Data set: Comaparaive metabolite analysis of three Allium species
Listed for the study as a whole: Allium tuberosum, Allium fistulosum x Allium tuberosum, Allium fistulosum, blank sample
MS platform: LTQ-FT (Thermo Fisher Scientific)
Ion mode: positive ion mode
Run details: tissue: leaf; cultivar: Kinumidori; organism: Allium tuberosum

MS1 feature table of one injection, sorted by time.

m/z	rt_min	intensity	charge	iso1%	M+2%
470.115	18.50	1.7e4	-	-	-
523.065	18.52	2.8e4	-	-	-
349.186	18.52	2.5e4	-	-	-
391.284	18.52	2.1e4	-	-	-
1111.314	18.55	1.1e5	1	55	-
558.107	18.55	3.7e4	-	-	-
376.042	18.55	3.3e4	-	-	-
357.062	18.55	1.9e4	-	-	-
812.421	18.55	1.9e4	-	-	-
810.399	18.58	5.3e4	-	-	-
459.206	18.58	4.6e4	-	-	-
810.871	18.58	2.1e4	-	-	-
1003.457	18.58	1.9e4	-	-	-
528.044	18.58	1.7e4	-	-	-
375.238	18.62	7.4e4	-	-	-
540.947	18.62	2.9e4	3	62	-
362.094	18.62	2.0e4	-	-	-
333.154	18.62	1.7e4	-	-	-
195.088	18.65	2.6e4	-	-	-
761.533	18.68	9.7e4	-	-	-
142.097	18.68	4.0e4	-	-	-
1003.961	18.68	2.8e4	-	-	-
606.052	18.68	2.0e4	-	-	-
387.092	18.71	9.8e4	-	-	-
202.134	18.71	3.7e4	-	-	-
810.380	18.71	2.9e4	-	-	-
537.150	18.71	2.4e4	-	-	-
161.107	18.71	2.3e4	-	-	-
241.074	18.71	1.9e4	-	-	-
482.038	18.74	5.2e4	-	-	-
404.119	18.74	2.5e4	-	-	-
352.197	18.74	2.4e4	-	-	-
428.155	18.77	8.7e4	-	-	-
442.171	18.77	7.6e4	-	-	-
995.367	18.77	1.9e4	-	-	-
838.385	18.80	5.7e4	-	-	-
224.012	18.85	5.6e4	-	-	-
786.190	18.85	5.1e4	-	-	-
423.180	18.88	5.7e4	-	-	-
737.173	18.88	5.3e4	-	-	-
759.153	18.91	6.9e4	-	-	-
906.325	18.91	4.9e4	-	-	-
810.902	18.91	4.7e4	-	-	-
736.193	18.91	4.3e4	-	-	-
724.155	18.91	3.9e4	-	-	-
249.206	18.91	3.8e4	-	-	-
906.281	18.93	9.5e4	-	-	-
777.197	18.93	9.2e4	-	-	-
813.103	18.93	7.3e4	-	-	-
142.098	18.93	6.2e4	-	-	-
628.294	18.93	5.5e4	-	-	-
1495.679	18.96	4.5e4	-	-	-
736.155	18.96	4.0e4	-	-	-
380.066	18.96	3.3e4	-	-	-
380.060	18.96	2.6e4	-	-	-
294.264	18.98	3.1e4	-	-	-
610.305	18.98	1.4e4	-	-	-
810.879	19.06	2.0e4	-	-	-
493.054	19.09	3.0e4	-	-	-
386.015	19.09	1.8e4	-	-	-
374.108	19.09	1.7e4	-	-	-
702.298	19.12	4.5e4	-	-	-
685.271	19.12	2.8e4	-	-	-
540.947	19.12	2.6e4	-	-	-
493.207	19.12	2.0e4	-	-	-
367.233	19.14	3.8e4	-	-	-
537.150	19.14	3.2e4	-	-	-
810.936	19.14	2.6e4	2	54	-
796.264	19.17	8.4e4	1	35	-
195.088	19.17	2.4e4	-	-	-
833.346	19.20	1.1e5	-	-	-
277.078	19.20	7.8e4	-	-	-
434.202	19.20	7.2e4	-	-	-
517.101	19.20	5.4e4	-	-	-
142.097	19.20	5.0e4	-	-	-
610.295	19.20	2.2e4	-	-	-
408.260	19.29	8.5e4	-	-	-
365.181	19.32	7.6e4	-	-	-
382.029	19.32	1.6e4	-	-	-
476.159	19.35	1.0e5	-	-	-
441.233	19.35	9.6e4	-	-	-
554.318	19.35	7.4e4	-	-	-
379.039	19.35	7.2e4	-	-	-
537.284	19.35	3.2e4	-	-	-
282.549	19.38	5.8e4	-	-	-
378.040	19.38	3.0e4	-	-	-
528.044	19.38	2.9e4	-	-	-
376.032	19.38	2.5e4	-	-	-
371.207	19.38	2.4e4	-	-	-
523.065	19.41	5.2e4	-	-	-
266.233	19.41	3.9e4	-	-	-
857.109	19.44	3.2e4	-	-	-
380.037	19.44	1.6e4	-	-	-
225.149	19.47	4.1e4	-	-	-
434.130	19.47	3.3e4	-	-	-
820.216	19.47	3.3e4	-	-	-
682.198	19.47	3.2e4	-	-	-
198.185	19.47	1.9e4	-	-	-
369.082	19.50	9.5e4	-	-	-
390.220	19.50	5.4e4	-	-	-
827.207	19.50	4.5e4	-	-	-
189.128	19.50	2.8e4	-	-	-
800.193	19.50	2.8e4	-	-	-
563.141	19.50	2.5e4	-	-	-
463.131	19.50	2.2e4	-	-	-
790.205	19.54	9.4e4	1	35	-
249.206	19.54	4.5e4	-	-	-
755.168	19.54	3.6e4	-	-	-
607.150	19.54	3.2e4	-	-	-
773.179	19.54	2.5e4	-	-	-
554.176	19.54	2.3e4	-	-	-
607.597	19.54	2.2e4	-	-	-
581.173	19.54	2.1e4	-	-	-
607.095	19.57	6.6e4	-	-	-
414.052	19.57	5.5e4	-	-	-
826.090	19.57	4.5e4	-	-	-
800.139	19.57	3.6e4	2	62	-
1213.185	19.57	3.0e4	1	60	-
1176.291	19.57	2.9e4	-	-	-
737.157	19.57	2.6e4	-	-	-
224.186	19.57	2.6e4	-	-	-
797.136	19.57	1.8e4	-	-	-
995.368	19.60	8.5e4	1	52	-
1004.463	19.60	4.6e4	-	-	-
481.031	19.60	2.0e4	-	-	-
709.159	19.63	5.4e4	-	-	-
721.129	19.63	5.4e4	-	-	-
375.238	19.63	3.8e4	-	-	-
378.028	19.63	1.9e4	-	-	-
387.084	19.63	1.6e4	-	-	-
381.036	19.66	3.4e4	-	-	-
792.331	19.66	3.1e4	-	-	-
405.122	19.66	2.6e4	-	-	-
387.100	19.66	2.3e4	-	-	-
195.088	19.66	2.3e4	-	-	-
1103.705	19.66	2.1e4	-	-	-
1003.460	19.68	6.4e4	2	85	-
606.053	19.68	3.8e4	-	-	-
224.012	19.68	3.2e4	-	-	-
369.067	19.68	2.2e4	-	-	-
487.018	19.68	1.8e4	-	-	-
723.498	19.71	4.7e4	-	-	-
723.298	19.71	4.1e4	-	-	-
723.698	19.71	3.9e4	-	-	-
609.312	19.71	1.5e4	-	-	-
762.280	19.74	8.3e4	-	-	-
766.197	19.74	6.5e4	-	-	-
766.150	19.74	4.5e4	-	-	-
475.218	19.74	3.3e4	-	-	-
766.212	19.74	2.4e4	-	-	-
638.268	19.77	9.8e4	-	-	-
796.191	19.77	5.0e4	-	-	-
1152.268	19.77	4.3e4	-	-	-
380.077	19.79	3.6e4	-	-	-
811.438	19.82	1.6e4	-	-	-
710.303	19.85	8.5e4	1	27	-
965.258	19.85	7.6e4	-	-	-
224.012	19.85	4.7e4	-	-	-
282.549	19.85	3.0e4	-	-	-
482.031	19.85	2.2e4	-	-	-
811.920	19.87	4.4e4	-	-	-
810.902	19.87	3.6e4	-	-	-
291.174	19.87	3.2e4	-	-	-
142.098	19.90	5.8e4	-	-	-
558.255	19.90	4.4e4	-	-	-
391.284	19.90	2.2e4	-	-	-
1103.704	19.90	1.8e4	-	-	-
810.882	19.93	2.5e4	-	-	-
810.451	19.93	1.5e4	-	-	-
621.109	19.96	7.2e4	-	-	-
430.265	19.96	2.1e4	-	-	-
810.841	19.96	1.9e4	-	-	-
610.212	19.96	1.5e4	-	-	-
482.260	19.99	5.4e4	-	-	-
509.202	19.99	4.9e4	-	-	-
142.098	19.99	4.0e4	-	-	-
337.041	20.06	3.7e4	-	-	-
505.257	20.06	1.7e4	-	-	-
540.613	20.09	3.4e4	3	88	-
241.074	20.09	2.5e4	-	-	-
381.176	20.12	6.3e4	-	-	-
482.185	20.15	4.4e4	-	-	-
611.288	20.15	3.8e4	-	-	-
195.088	20.15	2.2e4	-	-	-
1146.758	20.15	1.6e4	-	-	-
269.102	20.18	1.0e5	-	-	-
537.208	20.18	9.0e4	-	-	-
517.156	20.18	3.4e4	-	-	-
589.086	20.18	2.9e4	-	-	-
309.998	20.18	1.6e4	-	-	-
558.246	20.18	1.5e4	-	-	-
771.272	20.22	3.2e4	-	-	-
535.166	20.22	2.7e4	-	-	-
1143.441	20.22	2.6e4	-	-	-
376.031	20.22	2.3e4	-	-	-
630.101	20.22	2.2e4	-	-	-
754.126	20.22	2.0e4	-	-	-
361.165	20.25	7.0e4	-	-	-
318.591	20.25	4.8e4	-	-	-
610.275	20.25	3.4e4	-	-	-
641.154	20.25	3.3e4	-	-	-
553.286	20.25	3.0e4	-	-	-
378.041	20.25	2.4e4	-	-	-
357.062	20.27	2.8e4	-	-	-
677.211	20.31	9.9e4	1	30	-
142.098	20.31	4.4e4	-	-	-
1463.074	20.31	3.5e4	-	-	-
269.161	20.31	3.3e4	-	-	-
1010.331	20.31	3.2e4	-	-	-
1463.474	20.31	2.0e4	-	-	-
380.037	20.31	1.7e4	-	-	-
382.029	20.31	1.6e4	-	-	-
1463.275	20.34	3.9e4	-	-	-
1462.873	20.34	3.6e4	-	-	-
1463.675	20.34	1.9e4	-	-	-
453.233	20.34	1.8e4	-	-	-
810.341	20.40	1.5e4	-	-	-
224.012	20.43	5.8e4	-	-	-
810.870	20.43	2.1e4	-	-	-
966.827	20.45	4.6e4	-	-	-
818.916	20.45	1.9e4	-	-	-
610.266	20.45	1.5e4	-	-	-
966.427	20.48	6.9e4	-	-	-
966.226	20.48	4.5e4	-	-	-
408.260	20.51	7.2e4	-	-	-
389.217	20.51	6.0e4	-	-	-
966.628	20.51	4.0e4	-	-	-
405.176	20.51	3.7e4	-	-	-
702.297	20.51	3.0e4	-	-	-
625.307	20.54	8.9e4	-	-	-
418.079	20.54	3.8e4	-	-	-
323.073	20.54	2.8e4	-	-	-
382.030	20.57	1.9e4	-	-	-
418.080	20.60	8.5e4	-	-	-
236.184	20.60	3.7e4	-	-	-
340.160	20.60	3.0e4	-	-	-
224.186	20.60	2.0e4	-	-	-
465.233	20.67	1.1e5	-	-	-
623.292	20.67	9.4e4	1	40	-
525.234	20.67	5.0e4	-	-	-
277.078	20.67	4.9e4	-	-	-
640.318	20.67	4.1e4	-	-	-
610.275	20.67	3.3e4	-	-	-
363.180	20.69	6.0e4	-	-	-
517.101	20.69	5.2e4	-	-	-
469.354	20.69	3.9e4	-	-	-
630.112	20.69	2.7e4	-	-	-
403.124	20.69	2.1e4	-	-	-
1495.685	20.69	1.7e4	-	-	-
337.041	20.72	6.2e4	-	-	-
533.169	20.72	2.6e4	-	-	-
427.042	20.72	1.6e4	-	-	-
949.263	20.75	3.8e4	-	-	-
628.195	20.75	1.7e4	-	-	-
610.193	20.79	4.3e4	-	-	-
1119.728	20.79	4.1e4	-	-	-
378.028	20.79	2.0e4	-	-	-
453.233	20.82	8.6e4	-	-	-
142.098	20.82	5.2e4	-	-	-
552.193	20.82	2.8e4	-	-	-
373.226	20.82	1.5e4	-	-	-
611.162	20.85	5.5e4	-	-	-
517.156	20.85	5.2e4	-	-	-
810.902	20.85	4.7e4	-	-	-
376.032	20.85	2.6e4	-	-	-
389.217	20.88	1.8e4	-	-	-
810.434	20.91	3.8e4	-	-	-
369.067	20.91	2.8e4	-	-	-
494.260	20.91	2.6e4	-	-	-
609.174	20.94	9.9e4	-	-	-
473.202	20.94	7.1e4	1	30	-
490.229	20.94	6.0e4	-	-	-
527.121	20.94	3.5e4	-	-	-
386.094	20.94	3.2e4	-	-	-
302.020	20.94	2.0e4	-	-	-
477.233	20.97	2.6e4	-	-	-
359.170	21.00	9.0e4	-	-	-
567.183	21.00	2.2e4	-	-	-
988.498	21.03	2.6e4	-	-	-
979.274	21.09	5.7e4	-	-	-
505.265	21.09	4.8e4	-	-	-
533.169	21.12	3.6e4	-	-	-
241.074	21.12	3.5e4	-	-	-
583.177	21.15	4.4e4	-	-	-
142.098	21.18	5.2e4	-	-	-
266.233	21.18	3.5e4	-	-	-
386.015	21.18	3.4e4	-	-	-
454.207	21.18	2.4e4	-	-	-
405.175	21.18	2.0e4	-	-	-
309.998	21.18	1.7e4	-	-	-
378.028	21.18	1.6e4	-	-	-
609.311	21.18	1.5e4	-	-	-
224.012	21.21	6.4e4	-	-	-
442.135	21.21	2.8e4	-	-	-
810.882	21.21	2.2e4	-	-	-
644.255	21.24	9.1e4	1	38	-
680.142	21.24	1.6e4	-	-	-
361.165	21.27	2.5e4	-	-	-
610.306	21.27	1.4e4	-	-	-
470.109	21.30	8.2e4	-	-	-
810.902	21.30	5.0e4	-	-	-
531.153	21.30	2.8e4	-	-	-
872.092	21.30	2.7e4	-	-	-
494.259	21.30	2.0e4	-	-	-
541.282	21.30	1.5e4	-	-	-
431.119	21.33	2.8e4	-	-	-
950.243	21.33	2.0e4	-	-	-
458.752	21.36	6.3e4	-	-	-
190.072	21.36	1.9e4	-	-	-
395.192	21.39	8.3e4	-	-	-
1474.253	21.39	7.1e4	-	-	-
751.608	21.39	5.7e4	-	-	-
983.196	21.39	5.4e4	-	-	-
609.218	21.39	2.0e4	-	-	-
459.223	21.42	8.7e4	-	-	-
389.217	21.42	2.6e4	-	-	-
540.245	21.45	1.1e5	-	-	-
475.218	21.45	9.7e4	-	-	-
330.099	21.45	5.0e4	-	-	-
453.233	21.45	2.3e4	-	-	-
1081.884	21.49	7.8e4	3	198	-
378.040	21.49	3.4e4	-	-	-
359.746	21.49	2.3e4	-	-	-
610.296	21.49	2.1e4	-	-	-
333.191	21.52	5.8e4	-	-	-
537.081	21.52	4.9e4	-	-	-
818.413	21.52	1.5e4	-	-	-
198.185	21.55	2.1e4	-	-	-
401.144	21.58	2.6e4	-	-	-
610.306	21.58	1.5e4	-	-	-
507.288	21.58	1.5e4	-	-	-
405.176	21.61	8.6e4	-	-	-
523.218	21.61	2.7e4	-	-	-
378.028	21.61	1.9e4	-	-	-
554.176	21.61	1.8e4	-	-	-
224.012	21.64	6.5e4	-	-	-
440.213	21.64	2.6e4	-	-	-
389.217	21.64	2.5e4	-	-	-
391.284	21.64	2.3e4	-	-	-
433.207	21.64	1.8e4	-	-	-
475.218	21.67	5.7e4	-	-	-
378.040	21.67	2.8e4	-	-	-
224.012	21.71	4.4e4	-	-	-
418.135	21.74	7.3e4	-	-	-
620.068	21.74	4.8e4	-	-	-
964.161	21.74	3.8e4	-	-	-
195.088	21.74	3.0e4	-	-	-
810.372	21.74	2.0e4	-	-	-
521.260	21.74	1.9e4	-	-	-
142.098	21.77	5.6e4	-	-	-
496.054	21.80	5.7e4	-	-	-
1009.384	21.80	4.8e4	1	60	-
810.902	21.80	4.8e4	-	-	-
747.110	21.80	4.8e4	-	-	-
383.098	21.80	4.6e4	-	-	-
249.206	21.80	4.5e4	-	-	-
1010.467	21.80	3.7e4	2	93	-
269.044	21.80	2.9e4	-	-	-
818.237	21.80	2.4e4	-	-	-
282.100	21.80	2.2e4	-	-	-
591.115	21.80	1.8e4	-	-	-
378.043	21.80	1.6e4	-	-	-
382.030	21.80	1.6e4	-	-	-
376.032	21.84	2.4e4	-	-	-
198.185	21.84	2.1e4	-	-	-
395.182	21.87	7.0e4	-	-	-
382.114	21.87	6.7e4	-	-	-
795.294	21.87	5.3e4	-	-	-
812.321	21.87	4.0e4	-	-	-
849.213	21.87	3.8e4	-	-	-
490.138	21.90	7.7e4	-	-	-
379.039	21.90	6.8e4	-	-	-
843.296	21.90	6.3e4	-	-	-
614.152	21.90	5.5e4	-	-	-
806.404	21.90	5.5e4	-	-	-
1007.509	21.90	5.5e4	2	68	-
872.292	21.90	2.9e4	-	-	-
612.210	21.90	1.5e4	-	-	-
1003.468	21.93	4.3e4	1	44	-
208.082	21.93	2.1e4	-	-	-
490.131	21.93	1.4e4	-	-	-
647.246	21.95	5.3e4	-	-	-
266.233	21.95	3.7e4	-	-	-
610.296	21.95	2.3e4	-	-	-
637.216	21.99	5.6e4	-	-	-
241.074	21.99	4.9e4	-	-	-
488.307	21.99	3.6e4	-	-	-
554.317	21.99	3.1e4	-	-	-
810.884	21.99	2.1e4	-	-	-
611.235	21.99	1.7e4	-	-	-
457.207	22.02	5.4e4	-	-	-
537.284	22.02	4.6e4	-	-	-
576.078	22.05	5.1e4	-	-	-
655.261	22.05	3.5e4	-	-	-
333.104	22.05	1.8e4	-	-	-
713.230	22.08	9.8e4	-	-	-
767.149	22.08	4.7e4	-	-	-
965.393	22.08	4.6e4	-	-	-
339.108	22.08	4.5e4	-	-	-
435.259	22.08	4.2e4	-	-	-
